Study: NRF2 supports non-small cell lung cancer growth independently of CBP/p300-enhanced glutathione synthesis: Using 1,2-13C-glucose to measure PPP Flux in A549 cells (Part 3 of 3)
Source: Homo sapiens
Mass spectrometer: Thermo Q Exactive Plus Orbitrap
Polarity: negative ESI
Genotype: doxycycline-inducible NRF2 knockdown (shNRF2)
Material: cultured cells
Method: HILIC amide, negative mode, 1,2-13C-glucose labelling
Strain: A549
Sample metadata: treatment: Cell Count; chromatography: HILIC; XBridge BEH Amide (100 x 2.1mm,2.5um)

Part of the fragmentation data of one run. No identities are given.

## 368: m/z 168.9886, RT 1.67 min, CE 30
MZ           RA (%)
59.0126      1
87.0076      5
97.0644      1
125.0596     1
125.0958     1
150.9879     6
151.0584     1
152.9673     1
168.9885     100

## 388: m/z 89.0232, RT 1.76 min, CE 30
MZ           RA (%)
59.0128      22
60.0159      28
60.9874      43
61.0194      100

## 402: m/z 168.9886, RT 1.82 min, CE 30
MZ           RA (%)
87.0076      7
98.0237      1
98.0350      1
123.0636     1
125.0597     1
125.0960     1
126.0296     1
150.9882     4
151.0593     2
168.9886     100

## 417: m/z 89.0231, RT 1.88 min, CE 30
MZ           RA (%)
60.9873      41
61.0193      100
77.9059      32
81.0914      26

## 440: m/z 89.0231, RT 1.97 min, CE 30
MZ           RA (%)
59.0128      6
60.9873      7
61.0193      40
73.0807      5
89.0227      100

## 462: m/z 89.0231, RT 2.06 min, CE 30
MZ           RA (%)
59.0126      8
60.9875      6
61.0193      17
89.0228      100

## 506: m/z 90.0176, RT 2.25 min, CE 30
MZ           RA (%)
58.8844      2
59.4857      2
61.0193      6
90.0177      100

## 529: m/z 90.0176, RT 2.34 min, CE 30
MZ           RA (%)
60.0893      4
61.0193      5
71.9006      4
90.0176      100

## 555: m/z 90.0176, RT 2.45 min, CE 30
MZ           RA (%)
51.9041      5
61.0194      7
90.0175      100

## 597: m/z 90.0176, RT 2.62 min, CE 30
MZ           RA (%)
61.0192      9
90.0175      100

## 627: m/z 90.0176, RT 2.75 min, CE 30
MZ           RA (%)
90.0086      51
90.0176      100
90.0262      20
90.0338      13

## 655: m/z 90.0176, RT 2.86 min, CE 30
MZ           RA (%)
90.0088      20
90.0177      100
90.0266      19
90.0335      15

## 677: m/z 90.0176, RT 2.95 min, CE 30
MZ           RA (%)
54.0226      13
54.8976      13
65.0961      14
90.0175      100

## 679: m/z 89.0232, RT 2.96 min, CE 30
MZ           RA (%)
54.5084      3
57.2687      3
59.0128      4
66.4721      3
66.5504      3
86.3313      3
89.0232      100

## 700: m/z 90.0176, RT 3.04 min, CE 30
MZ           RA (%)
90.0083      27
90.0176      100
90.0268      36
90.0336      33

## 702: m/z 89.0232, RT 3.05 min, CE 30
MZ           RA (%)
51.1939      3
51.9212      3
55.8342      3
67.6536      3
71.0125      4
89.0231      100

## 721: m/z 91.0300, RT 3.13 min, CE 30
MZ           RA (%)
50.0024      11
51.2667      3
51.5511      3
55.3671      3
58.6851      3
82.4189      3
91.0297      100

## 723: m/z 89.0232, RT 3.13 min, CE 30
MZ           RA (%)
57.1233      2
58.5332      2
71.0127      4
80.1243      2
87.0076      3
89.0232      100

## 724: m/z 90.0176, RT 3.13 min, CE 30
MZ           RA (%)
71.0512      21
90.0175      100

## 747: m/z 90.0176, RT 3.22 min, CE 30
MZ           RA (%)
90.0088      38
90.0178      100
90.0267      67
90.0337      22
90.0460      23

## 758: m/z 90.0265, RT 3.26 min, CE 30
MZ           RA (%)
72.0160      3
73.0194      1
88.0109      3
90.0266      100

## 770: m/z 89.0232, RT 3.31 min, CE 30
MZ           RA (%)
71.0126      3
87.0076      2
89.0232      100

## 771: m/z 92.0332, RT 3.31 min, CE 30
MZ           RA (%)
65.0133      2
74.0228      3
82.0513      1
90.0175      2
92.0333      100

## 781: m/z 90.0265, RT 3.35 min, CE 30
MZ           RA (%)
72.0160      4
73.0194      1
88.0109      2
90.0266      100

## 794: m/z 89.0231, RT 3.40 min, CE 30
MZ           RA (%)
71.0127      3
87.0077      2
89.0232      100

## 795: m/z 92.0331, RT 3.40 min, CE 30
MZ           RA (%)
61.8964      1
65.0134      2
74.0227      3
88.8933      1
90.0176      2
92.0333      100

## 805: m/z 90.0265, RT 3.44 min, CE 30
MZ           RA (%)
72.0160      3
73.0195      1
88.0109      2
90.0266      100

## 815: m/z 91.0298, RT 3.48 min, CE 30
MZ           RA (%)
73.0194      4
89.0142      2
91.0299      100

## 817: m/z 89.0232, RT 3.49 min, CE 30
MZ           RA (%)
71.0126      4
87.0076      3
89.0232      100

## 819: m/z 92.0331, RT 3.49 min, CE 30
MZ           RA (%)
65.0134      1
74.0228      4
90.0176      2
92.0333      100

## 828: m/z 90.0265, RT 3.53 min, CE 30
MZ           RA (%)
72.0160      4
73.0194      1
88.0110      2
90.0266      100

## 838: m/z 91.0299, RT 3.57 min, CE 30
MZ           RA (%)
73.0194      3
89.0143      3
91.0300      100

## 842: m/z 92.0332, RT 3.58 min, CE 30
MZ           RA (%)
65.0133      3
74.0227      3
90.0174      2
92.0333      100

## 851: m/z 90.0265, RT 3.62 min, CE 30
MZ           RA (%)
61.0200      1
72.0160      4
88.0109      2
90.0266      100

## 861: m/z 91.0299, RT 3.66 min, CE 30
MZ           RA (%)
60.0161      1
61.0193      1
73.0194      4
89.0144      3
91.0299      100

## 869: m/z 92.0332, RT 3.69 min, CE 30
MZ           RA (%)
65.0134      13
90.0176      6
92.0332      100

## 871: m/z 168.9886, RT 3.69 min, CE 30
MZ           RA (%)
57.0334      1
98.0239      1
125.0614     2
125.0711     3
125.0963     4
127.0393     1
127.0499     2
168.9886     100

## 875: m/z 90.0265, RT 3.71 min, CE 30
MZ           RA (%)
59.0128      2
60.0160      9
72.0159      8
88.0113      2
90.0266      100

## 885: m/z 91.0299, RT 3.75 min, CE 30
MZ           RA (%)
50.0025      1
60.0160      3
61.0194      3
73.0193      4
73.9953      1
89.0143      2
91.0299      100

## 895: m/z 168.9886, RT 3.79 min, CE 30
MZ           RA (%)
85.0396      1
97.0648      1
108.0443     1
125.0705     1
125.0959     2
127.0502     1
150.9886     1
151.0501     1
156.9720     1
168.9886     100

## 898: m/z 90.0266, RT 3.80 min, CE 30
MZ           RA (%)
60.0161      3
72.0162      6
90.0266      100

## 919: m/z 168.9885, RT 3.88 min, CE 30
MZ           RA (%)
72.1002      1
81.0336      1
94.9340      1
124.8976     1
125.0961     3
127.0504     1
150.9881     1
168.9886     100

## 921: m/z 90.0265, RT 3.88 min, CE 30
MZ           RA (%)
55.0457      4
56.0549      4
60.0161      5
71.9084      4
72.0160      9
90.0266      100

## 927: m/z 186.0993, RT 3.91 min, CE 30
MZ           RA (%)
60.0190      49
61.0252      100
72.0189      21
73.0252      30
74.0315      11
91.0358      14
92.0421      15
105.0485     10
124.0653     15
125.0962     24

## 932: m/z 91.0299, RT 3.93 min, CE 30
MZ           RA (%)
50.0024      2
59.0126      1
60.0160      6
60.0189      3
61.0193      5
73.0193      6
73.0254      1
73.9950      1
89.0144      2
91.0298      100

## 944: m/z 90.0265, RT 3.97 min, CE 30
MZ           RA (%)
59.0126      11
72.0159      14
90.0265      100

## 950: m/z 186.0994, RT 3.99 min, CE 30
MZ           RA (%)
60.0189      57
61.0252      100
72.0189      20
73.0252      32
74.0314      11
88.0391      11
91.0357      13
92.0420      14
124.0652     16
125.0961     31

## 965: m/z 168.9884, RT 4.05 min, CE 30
MZ           RA (%)
71.0124      4
97.0646      4
98.0233      4
102.1000     2
125.0592     3
125.0961     7
127.0498     5
149.8763     2
165.0807     2
168.9886     100

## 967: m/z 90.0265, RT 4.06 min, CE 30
MZ           RA (%)
73.0413      7
90.0266      100

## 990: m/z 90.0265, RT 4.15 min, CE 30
MZ           RA (%)
72.0160      7
90.0265      100

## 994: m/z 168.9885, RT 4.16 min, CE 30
MZ           RA (%)
57.0332      1
59.0125      2
71.0125      1
123.0554     2
123.0801     1
125.0960     4
127.0501     3
150.9878     1
151.0507     2
168.9886     100

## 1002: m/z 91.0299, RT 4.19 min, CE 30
MZ           RA (%)
50.0025      5
60.9563      1
73.0194      3
89.0143      2
91.0297      100

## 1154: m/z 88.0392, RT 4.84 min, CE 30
MZ           RA (%)
55.3692      85
60.9919      100
61.9220      73

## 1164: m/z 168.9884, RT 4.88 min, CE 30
MZ           RA (%)
78.9578      100

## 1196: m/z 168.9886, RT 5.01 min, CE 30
MZ           RA (%)
78.9578      100
96.9684      8
150.9698     4
168.9891     79

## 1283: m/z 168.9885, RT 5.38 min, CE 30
MZ           RA (%)
57.0333      1
77.0143      4
78.9579      20
95.9824      1
125.0962     2
127.0505     1
133.0316     1
150.9693     2
151.0411     1
168.9888     100

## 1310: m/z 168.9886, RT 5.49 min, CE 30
MZ           RA (%)
59.0126      1
77.0144      1
78.9579      13
95.9820      1
96.9683      1
125.0963     2
150.9687     1
163.1419     1
165.1710     1
168.9888     100

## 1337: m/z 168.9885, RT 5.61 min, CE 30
MZ           RA (%)
57.0335      1
59.0126      1
78.9578      9
96.9591      1
97.0649      1
123.0799     1
125.0959     2
127.0497     1
150.9692     1
168.9887     100

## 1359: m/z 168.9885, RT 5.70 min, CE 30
MZ           RA (%)
59.0127      1
77.0145      1
78.9578      9
97.0652      1
103.1176     1
123.0804     1
125.0961     2
127.0501     1
150.9692     2
168.9888     100

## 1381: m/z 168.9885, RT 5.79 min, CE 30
MZ           RA (%)
50.9124      1
77.0141      1
78.9579      7
87.0077      1
95.9806      1
125.0605     1
125.0962     3
127.0501     1
150.9697     2
168.9887     100
